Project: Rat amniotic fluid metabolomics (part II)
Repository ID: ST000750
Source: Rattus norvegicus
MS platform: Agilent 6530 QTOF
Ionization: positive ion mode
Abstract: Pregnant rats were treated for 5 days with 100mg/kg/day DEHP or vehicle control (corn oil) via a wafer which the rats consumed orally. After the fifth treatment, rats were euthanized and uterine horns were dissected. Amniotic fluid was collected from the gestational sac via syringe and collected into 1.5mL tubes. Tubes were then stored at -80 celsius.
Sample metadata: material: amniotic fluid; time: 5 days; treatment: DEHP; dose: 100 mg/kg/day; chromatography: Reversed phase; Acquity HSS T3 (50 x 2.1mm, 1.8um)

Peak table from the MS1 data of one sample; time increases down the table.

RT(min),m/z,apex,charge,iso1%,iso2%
22.83,340.214,5.5e3,-,-,-
22.83,380.230,4.3e3,-,-,-
22.83,299.188,4.3e3,-,-,-
22.83,416.226,3.7e3,-,-,-
22.83,315.708,3.5e3,2,45,-
22.83,700.456,3.4e3,-,-,-
22.83,401.246,3.0e3,-,-,-
22.83,919.636,2.7e3,1,59,-
22.83,397.394,2.6e3,-,-,-
22.83,532.375,2.4e3,-,-,-
22.83,392.203,2.3e3,-,-,-
22.83,489.351,2.2e3,-,-,-
22.83,495.366,2.0e3,-,-,-
22.83,429.310,1.9e3,-,-,-
22.83,570.404,1.9e3,-,-,-
22.84,523.375,9.3e3,-,-,-
22.84,334.308,9.1e3,-,-,-
22.84,686.530,8.7e3,1,51,22
22.84,189.128,8.7e3,2,33,-
22.84,331.263,7.5e3,-,-,-
22.84,375.229,7.2e3,1,28,-
22.84,236.163,6.2e3,-,-,-
22.84,703.532,4.6e3,1,51,-
22.84,312.150,4.5e3,-,-,-
22.84,226.180,4.3e3,-,-,-
22.84,357.182,4.1e3,-,-,-
22.84,81.019,3.9e3,-,-,-
22.84,133.576,3.5e3,-,-,-
22.84,510.380,3.1e3,-,-,-
22.84,374.727,3.0e3,-,-,-
22.84,525.370,3.0e3,-,-,-
22.84,139.083,2.5e3,-,-,-
22.84,371.239,2.4e3,-,-,-
22.84,211.165,2.2e3,-,-,-
22.84,754.532,2.0e3,-,-,-
22.84,958.732,1.9e3,-,-,-
22.84,198.185,1.9e3,-,-,-
22.85,387.184,5.6e3,-,-,-
22.85,529.345,5.2e3,-,-,-
22.85,427.331,4.5e3,-,-,-
22.85,321.246,4.3e3,-,-,-
22.85,517.378,2.3e3,-,-,-
22.86,356.287,5.9e3,-,-,-
22.86,368.248,2.9e3,-,-,-
22.86,455.321,2.8e3,-,-,-
22.86,617.449,2.1e3,-,-,-
22.87,367.251,7.5e3,-,-,-
22.87,471.357,4.2e3,-,-,-
22.87,485.342,1.9e3,-,-,-
22.88,203.052,2.2e3,-,-,-
22.88,234.156,2.2e3,-,-,-
22.88,441.323,2.0e3,-,-,-
22.88,437.319,1.9e3,-,-,-
22.88,345.211,9.7e3,-,-,-
22.88,267.267,5.6e3,-,-,-
22.88,173.109,3.9e3,-,-,-
22.88,533.353,3.5e3,-,-,-
22.88,393.304,3.0e3,-,-,-
22.89,467.312,5.9e3,-,-,-
22.89,489.328,4.5e3,-,-,-
22.89,169.989,4.1e3,-,-,-
22.89,445.798,3.3e3,-,-,-
22.89,476.283,3.2e3,-,-,-
22.89,867.601,2.8e3,1,66,-
22.89,907.769,2.8e3,-,-,-
22.89,308.199,2.0e3,-,-,-
22.90,539.393,8.0e3,1,40,-
22.90,401.267,6.3e3,-,-,-
22.90,823.578,6.1e3,1,46,-
22.90,577.446,5.8e3,-,-,-
22.90,161.109,4.4e3,-,-,-
22.90,323.234,3.9e3,-,-,-
22.91,181.622,9.7e3,2,33,-
22.91,364.213,9.6e3,-,-,-
22.91,779.547,8.2e3,1,60,19
22.91,57.070,5.9e3,-,-,-
22.91,384.210,5.2e3,-,-,-
22.91,630.513,4.4e3,-,-,-
22.91,823.571,4.2e3,1,67,-
22.91,71.086,4.0e3,-,-,-
22.91,451.164,3.5e3,-,-,-
22.91,625.458,3.4e3,-,-,-
22.91,643.427,2.6e3,-,-,-
22.91,175.129,2.5e3,-,-,-
22.91,665.426,2.1e3,-,-,-
22.92,174.632,8.1e3,-,-,-
22.92,317.245,7.3e3,1,25,-
22.92,178.103,5.4e3,-,-,-
22.92,195.142,4.1e3,-,-,-
22.92,351.257,4.0e3,-,-,-
22.92,199.134,3.5e3,-,-,-
22.92,507.362,3.5e3,1,46,-
22.92,161.609,3.1e3,-,-,-
22.92,307.258,2.6e3,-,-,-
22.92,621.405,2.4e3,-,-,-
22.92,141.093,2.0e3,-,-,-
22.93,209.113,5.3e3,-,-,-
22.93,653.476,2.8e3,-,-,-
22.93,305.018,2.5e3,-,-,-
22.94,349.273,9.2e3,-,-,-
22.94,293.247,7.1e3,1,24,-
22.94,166.100,5.5e3,-,-,-
22.94,214.641,2.0e3,-,-,-
22.95,350.243,1.1e4,-,-,-
22.95,411.238,6.1e3,-,-,-
22.95,359.266,3.4e3,-,-,-
22.95,310.215,3.1e3,-,-,-
22.95,511.362,2.8e3,-,-,-
22.95,592.491,2.7e3,-,-,-
22.95,158.999,2.4e3,-,-,-
22.95,552.400,2.0e3,-,-,-
22.96,565.409,3.1e3,-,-,-
22.96,412.239,2.8e3,-,-,-
22.96,533.379,2.5e3,-,-,-
22.96,296.204,2.4e3,-,-,-
22.96,908.772,2.2e3,-,-,-
22.96,485.364,2.0e3,-,-,-
22.97,465.370,4.7e3,1,46,-
22.97,422.322,2.2e3,-,-,-
22.97,103.963,2.0e3,-,-,-
22.97,883.763,2.0e3,-,-,-
22.98,144.977,5.6e3,-,-,-
22.98,393.277,2.9e3,-,-,-
22.98,203.053,2.5e3,-,-,-
22.98,193.126,8.3e3,2,33,-
22.98,64.016,2.7e3,-,-,-
22.98,97.974,2.7e3,-,-,-
22.98,161.971,2.2e3,-,-,-
22.98,355.221,2.0e3,-,-,-
22.99,379.284,6.3e3,-,-,-
22.99,410.244,3.6e3,-,-,-
22.99,128.980,2.3e3,-,-,-
22.99,157.082,2.2e3,-,-,-
23.00,368.216,3.7e3,-,-,-
23.00,423.304,3.3e3,-,-,-
23.00,628.409,2.9e3,-,-,-
23.00,214.984,2.3e3,-,-,-
23.01,336.324,1.1e4,-,-,-
23.01,584.381,4.5e3,2,57,-
23.01,187.640,3.8e3,-,-,-
23.01,220.647,3.6e3,-,-,-
23.01,606.394,3.4e3,2,61,-
23.02,540.356,6.2e3,2,60,-
23.02,562.370,5.5e3,1,36,-
23.02,360.320,5.1e3,-,-,-
23.02,174.117,3.2e3,-,-,-
23.02,178.949,1.9e3,-,-,-
23.03,551.359,1.1e4,1,30,-
23.03,174.619,8.8e3,2,36,-
23.03,154.103,8.7e3,2,19,-
23.03,518.345,6.5e3,2,44,-
23.03,496.332,5.4e3,2,51,-
23.03,155.127,2.2e3,-,-,-
23.03,452.306,4.4e3,2,43,-
23.03,505.303,2.5e3,-,-,-
23.03,527.318,2.5e3,-,-,-
23.03,221.147,2.0e3,-,-,-
23.03,205.988,2.0e3,-,-,-
23.04,474.319,5.3e3,2,57,-
23.04,100.962,2.5e3,-,-,-
23.05,463.353,5.2e3,-,-,-
23.05,439.318,3.1e3,-,-,-
23.05,430.294,2.3e3,-,-,-
23.06,395.304,3.1e3,-,-,-
23.06,705.511,2.9e3,-,-,-
23.06,749.536,2.9e3,-,-,-
23.07,397.238,9.2e3,-,-,-
23.07,361.294,6.7e3,-,-,-
23.07,311.235,5.9e3,-,-,-
23.07,661.486,3.2e3,1,42,-
23.07,423.322,2.7e3,-,-,-
23.07,200.134,2.0e3,-,-,-
23.07,429.315,1.9e3,-,-,-
23.08,483.343,4.8e3,1,34,-
23.08,74.097,4.3e3,-,-,-
23.08,617.462,3.8e3,1,37,-
23.08,573.433,3.5e3,1,35,-
23.08,475.239,3.3e3,-,-,-
23.08,429.241,3.3e3,-,-,-
23.08,493.210,3.1e3,-,-,-
23.08,256.146,3.1e3,-,-,-
23.08,146.958,3.0e3,-,-,-
23.08,199.127,3.0e3,-,-,-
23.08,71.086,2.5e3,-,-,-
23.08,229.944,2.0e3,-,-,-
23.08,127.969,6.3e3,-,-,-
23.08,465.372,3.9e3,1,33,-
23.08,485.376,3.8e3,1,29,-
23.08,529.405,3.3e3,-,-,-
23.08,97.970,2.4e3,-,-,-
23.08,335.252,1.9e3,-,-,-
23.09,397.321,3.6e3,-,-,-
23.09,441.354,3.5e3,-,-,-
23.10,371.312,2.6e3,-,-,-
23.10,374.247,2.6e3,-,-,-
23.11,497.365,9.2e3,2,62,-
23.11,403.219,7.4e3,-,-,-
23.11,231.088,6.1e3,-,-,-
23.11,336.289,6.0e3,-,-,-
23.11,235.168,4.7e3,-,-,-
